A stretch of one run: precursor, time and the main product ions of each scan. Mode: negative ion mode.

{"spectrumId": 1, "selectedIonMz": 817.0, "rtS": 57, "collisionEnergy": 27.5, "peak_list": [[323.1, 31], [341.0, 153], [424.8, 43], [503.0, 399], [545.2, 97], [586.9, 104], [604.9, 231], [665.0, 1000]]}

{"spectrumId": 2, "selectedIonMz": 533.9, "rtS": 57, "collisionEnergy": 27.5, "peak_list": [[382.1, 1000]]}

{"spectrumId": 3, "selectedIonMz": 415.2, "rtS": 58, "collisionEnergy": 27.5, "peak_list": [[119.0, 16], [124.9, 26], [130.9, 59], [142.9, 180], [149.0, 17], [160.9, 144], [178.9, 1000], [184.9, 32], [203.0, 13], [221.1, 260], [233.1, 18], [235.1, 126], [244.9, 33], [251.0, 15], [253.0, 259], [262.1, 75], [263.0, 59], [280.9, 54], [310.9, 17], [323.1, 60], [340.9, 97], [355.2, 27], [395.8, 16], [397.2, 16]]}

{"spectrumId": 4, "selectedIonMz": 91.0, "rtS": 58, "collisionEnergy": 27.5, "peak_list": [[59.0, 58], [71.1, 97], [89.0, 39], [91.0, 1000]]}

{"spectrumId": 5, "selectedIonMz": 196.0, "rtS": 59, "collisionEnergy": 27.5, "peak_list": [[72.0, 17], [78.9, 1000], [108.9, 15], [128.8, 48], [134.0, 50], [135.1, 340], [152.0, 439], [153.3, 20], [154.1, 16], [177.1, 113], [178.9, 885], [179.9, 17], [196.0, 10]]}

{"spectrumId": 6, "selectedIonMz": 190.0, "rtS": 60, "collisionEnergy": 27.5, "peak_list": [[88.9, 87], [145.9, 1000]]}

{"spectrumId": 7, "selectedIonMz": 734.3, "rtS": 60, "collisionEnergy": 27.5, "peak_list": [[431.1, 15], [467.4, 14], [511.2, 60], [512.3, 14], [672.2, 23], [686.4, 16], [698.3, 11], [716.3, 1000], [717.3, 264]]}

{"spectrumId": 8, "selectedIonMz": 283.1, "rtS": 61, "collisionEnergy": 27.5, "peak_list": [[150.9, 1000], [151.9, 40]]}

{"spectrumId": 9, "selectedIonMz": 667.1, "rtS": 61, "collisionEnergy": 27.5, "peak_list": [[221.1, 52], [222.1, 20], [280.8, 54], [281.8, 11], [323.1, 102], [324.2, 43], [341.0, 701], [342.0, 341], [383.2, 216], [384.1, 62], [385.2, 10], [407.1, 14], [424.8, 154], [425.9, 50], [442.7, 112], [443.8, 67], [485.1, 140], [486.2, 39], [503.0, 1000], [504.1, 743], [505.1, 16], [545.2, 30], [546.3, 61], [587.0, 82], [588.0, 112], [604.6, 62], [605.3, 29], [605.9, 174], [647.0, 30], [648.1, 31]]}

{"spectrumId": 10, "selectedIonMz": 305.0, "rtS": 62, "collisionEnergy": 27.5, "peak_list": [[111.0, 1000]]}

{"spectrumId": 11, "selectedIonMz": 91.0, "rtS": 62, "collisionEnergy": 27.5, "peak_list": [[59.0, 73], [70.9, 111], [88.9, 52], [91.0, 1000]]}

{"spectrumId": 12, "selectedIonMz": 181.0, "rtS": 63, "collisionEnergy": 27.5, "peak_list": [[121.9, 46], [136.9, 59], [138.0, 740], [139.0, 28], [181.1, 1000]]}

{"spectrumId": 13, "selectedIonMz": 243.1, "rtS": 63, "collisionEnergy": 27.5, "peak_list": [[140.0, 12], [153.0, 1000], [183.1, 185]]}

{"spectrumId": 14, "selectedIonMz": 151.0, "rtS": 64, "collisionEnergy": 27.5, "peak_list": [[50.2, 514], [100.0, 345], [107.0, 9], [108.2, 14], [122.9, 10], [132.9, 14], [135.9, 18], [151.0, 1000]]}

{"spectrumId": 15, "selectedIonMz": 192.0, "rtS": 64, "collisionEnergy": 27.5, "peak_list": [[148.0, 1000]]}

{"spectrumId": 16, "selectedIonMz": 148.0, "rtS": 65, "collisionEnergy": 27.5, "peak_list": [[92.0, 8], [100.0, 44], [119.0, 32], [120.0, 38], [129.0, 17], [130.1, 11], [146.1, 6], [148.0, 1000]]}

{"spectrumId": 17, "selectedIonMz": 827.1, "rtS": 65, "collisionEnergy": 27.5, "peak_list": [[323.0, 1000], [340.8, 27], [425.0, 16], [443.0, 39], [502.9, 349], [545.3, 192], [586.9, 420], [604.8, 115], [665.0, 739], [707.2, 232], [749.1, 309], [766.9, 141], [809.3, 40]]}

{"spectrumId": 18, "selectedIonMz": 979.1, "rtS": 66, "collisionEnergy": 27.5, "peak_list": [[323.1, 89], [502.9, 50], [545.3, 13], [587.0, 54], [605.0, 33], [665.0, 220], [707.2, 57], [749.1, 53], [766.9, 69], [827.0, 1000], [827.9, 31], [829.0, 57], [830.1, 23]]}

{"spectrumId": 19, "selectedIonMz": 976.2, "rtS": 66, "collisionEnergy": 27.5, "peak_list": [[323.1, 59], [503.1, 27], [545.2, 11], [587.0, 18], [603.7, 12], [604.9, 24], [664.9, 226], [707.2, 79], [749.1, 69], [766.9, 114], [827.0, 1000], [900.2, 14]]}

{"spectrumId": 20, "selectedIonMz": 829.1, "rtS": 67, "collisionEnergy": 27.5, "peak_list": [[323.1, 106], [324.1, 21], [340.9, 178], [342.0, 43], [383.1, 13], [424.8, 54], [425.8, 12], [443.0, 19], [503.0, 529], [504.1, 151], [545.1, 129], [546.2, 56], [587.1, 172], [588.1, 60], [604.2, 38], [605.0, 196], [605.9, 97], [665.0, 1000], [666.0, 410], [707.2, 63], [708.2, 42], [749.1, 125], [750.3, 81], [766.9, 101], [768.1, 62], [808.9, 11], [810.1, 11]]}

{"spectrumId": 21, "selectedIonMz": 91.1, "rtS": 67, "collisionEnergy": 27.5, "peak_list": [[59.0, 59], [70.9, 94], [89.0, 52], [90.9, 1000]]}

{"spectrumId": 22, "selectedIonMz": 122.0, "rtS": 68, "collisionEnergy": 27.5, "peak_list": [[77.9, 70], [121.9, 1000]]}

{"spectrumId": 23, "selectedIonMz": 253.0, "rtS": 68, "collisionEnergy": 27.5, "peak_list": [[121.0, 1000], [130.9, 14], [163.0, 16]]}

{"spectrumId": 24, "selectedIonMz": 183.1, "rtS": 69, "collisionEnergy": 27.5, "peak_list": [[164.9, 1000]]}

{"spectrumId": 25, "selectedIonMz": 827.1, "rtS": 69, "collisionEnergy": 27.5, "peak_list": [[323.0, 14], [340.9, 111], [383.2, 67], [442.2, 13], [443.0, 92], [485.2, 51], [503.0, 559], [545.2, 26], [586.5, 29], [587.2, 97], [604.6, 26], [605.2, 19], [665.0, 1000], [707.2, 109], [748.9, 321], [767.0, 205]]}

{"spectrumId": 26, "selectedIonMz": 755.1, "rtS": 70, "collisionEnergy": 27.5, "peak_list": [[273.1, 62], [328.0, 14], [408.0, 1000], [409.1, 77], [426.0, 63], [488.1, 30], [620.1, 25], [657.1, 20]]}

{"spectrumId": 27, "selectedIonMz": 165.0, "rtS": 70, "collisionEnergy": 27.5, "peak_list": [[121.0, 34], [137.0, 786], [138.0, 41], [149.0, 31], [164.9, 1000]]}

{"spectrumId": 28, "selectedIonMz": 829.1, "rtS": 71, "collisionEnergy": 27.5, "peak_list": [[323.1, 352], [324.2, 123], [340.9, 57], [341.9, 42], [383.1, 26], [384.1, 20], [442.9, 81], [444.0, 43], [485.1, 28], [486.0, 18], [503.0, 513], [504.0, 295], [545.1, 78], [546.3, 58], [587.0, 199], [588.0, 170], [604.8, 102], [605.9, 64], [665.0, 1000], [666.1, 740], [707.2, 88], [708.2, 97], [748.4, 29], [749.1, 117], [750.1, 269], [767.0, 129], [768.0, 164], [809.1, 14]]}

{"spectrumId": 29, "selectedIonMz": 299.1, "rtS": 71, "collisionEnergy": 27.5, "peak_list": [[166.9, 1000], [168.0, 18]]}

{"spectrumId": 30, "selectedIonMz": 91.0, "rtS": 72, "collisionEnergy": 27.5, "peak_list": [[58.9, 62], [70.9, 98], [88.9, 35], [90.9, 1000]]}

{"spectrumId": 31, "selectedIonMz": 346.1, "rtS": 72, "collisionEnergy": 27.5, "peak_list": [[210.9, 1000], [212.0, 19]]}

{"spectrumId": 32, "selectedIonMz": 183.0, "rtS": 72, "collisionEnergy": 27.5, "peak_list": [[139.1, 15], [164.9, 1000]]}

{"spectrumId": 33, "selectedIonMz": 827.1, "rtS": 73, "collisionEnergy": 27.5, "peak_list": [[341.0, 132], [383.0, 60], [425.0, 11], [442.1, 11], [442.9, 100], [485.1, 56], [503.0, 595], [545.3, 57], [586.4, 27], [587.0, 111], [604.4, 23], [605.1, 59], [665.0, 1000], [707.2, 119], [749.0, 331], [766.9, 202]]}

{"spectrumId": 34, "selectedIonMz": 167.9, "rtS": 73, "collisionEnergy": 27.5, "peak_list": [[106.0, 11], [109.1, 24], [116.9, 14], [122.0, 22], [123.4, 106], [124.0, 1000], [125.0, 11], [135.1, 12], [138.0, 11], [139.0, 21], [147.9, 689], [149.0, 63], [150.0, 22], [151.0, 72], [152.2, 10], [152.9, 14], [168.1, 137]]}

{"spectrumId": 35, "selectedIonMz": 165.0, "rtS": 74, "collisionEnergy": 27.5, "peak_list": [[109.0, 21], [110.0, 8], [121.0, 79], [136.9, 787], [138.1, 74], [149.0, 56], [149.9, 9], [164.9, 1000]]}

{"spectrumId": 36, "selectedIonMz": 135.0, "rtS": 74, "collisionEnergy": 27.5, "peak_list": [[91.0, 12], [91.9, 43], [134.9, 1000]]}

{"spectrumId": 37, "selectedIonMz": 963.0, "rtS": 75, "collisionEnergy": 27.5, "peak_list": [[322.9, 14], [503.1, 60], [545.4, 16], [639.0, 19], [665.0, 125], [680.9, 21], [707.2, 27], [749.3, 73], [767.4, 15], [794.1, 16], [827.2, 1000], [837.7, 35], [872.9, 14], [912.4, 68], [916.9, 60], [918.4, 16]]}

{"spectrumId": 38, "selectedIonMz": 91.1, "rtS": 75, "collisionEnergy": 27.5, "peak_list": [[58.9, 63], [71.0, 76], [89.0, 50], [90.9, 1000]]}

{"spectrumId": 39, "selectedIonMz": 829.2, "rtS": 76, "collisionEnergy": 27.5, "peak_list": [[340.9, 89], [341.9, 37], [383.1, 46], [384.1, 49], [442.9, 59], [443.9, 41], [485.2, 50], [486.1, 29], [503.0, 336], [504.0, 355], [505.1, 19], [545.4, 25], [546.2, 22], [587.0, 75], [588.1, 140], [605.3, 36], [606.1, 21], [647.2, 16], [665.1, 645], [666.1, 1000], [667.1, 111], [692.2, 19], [707.3, 36], [708.2, 139], [709.2, 23], [743.1, 15], [749.2, 150], [750.0, 437], [751.1, 14], [767.1, 86], [768.0, 227], [769.0, 32], [810.0, 64]]}

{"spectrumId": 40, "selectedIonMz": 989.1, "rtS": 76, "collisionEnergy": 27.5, "peak_list": [[323.2, 52], [383.2, 86], [467.0, 19], [485.1, 680], [502.8, 21], [545.3, 12], [587.1, 23], [605.1, 189], [665.1, 548], [707.1, 97], [749.1, 181], [766.8, 71], [827.0, 1000], [869.3, 77], [911.2, 177], [929.1, 68]]}

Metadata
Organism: Rattus norvegicus
MS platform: Thermo Q Exactive Orbitrap
Preparation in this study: Brain hemisphere flash frozen in liquid nitrogen; reversed phase ACE Excel 2 C18-PFP column (100 x 2.1 mm, 2 um); Thermo Q Exactive Orbitrap, positive and negative modes.
Material: brain tissue
Method: negative mode, reversed phase C18-PFP
This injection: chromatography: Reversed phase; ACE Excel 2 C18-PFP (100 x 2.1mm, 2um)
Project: Cocaine administration and withdrawal
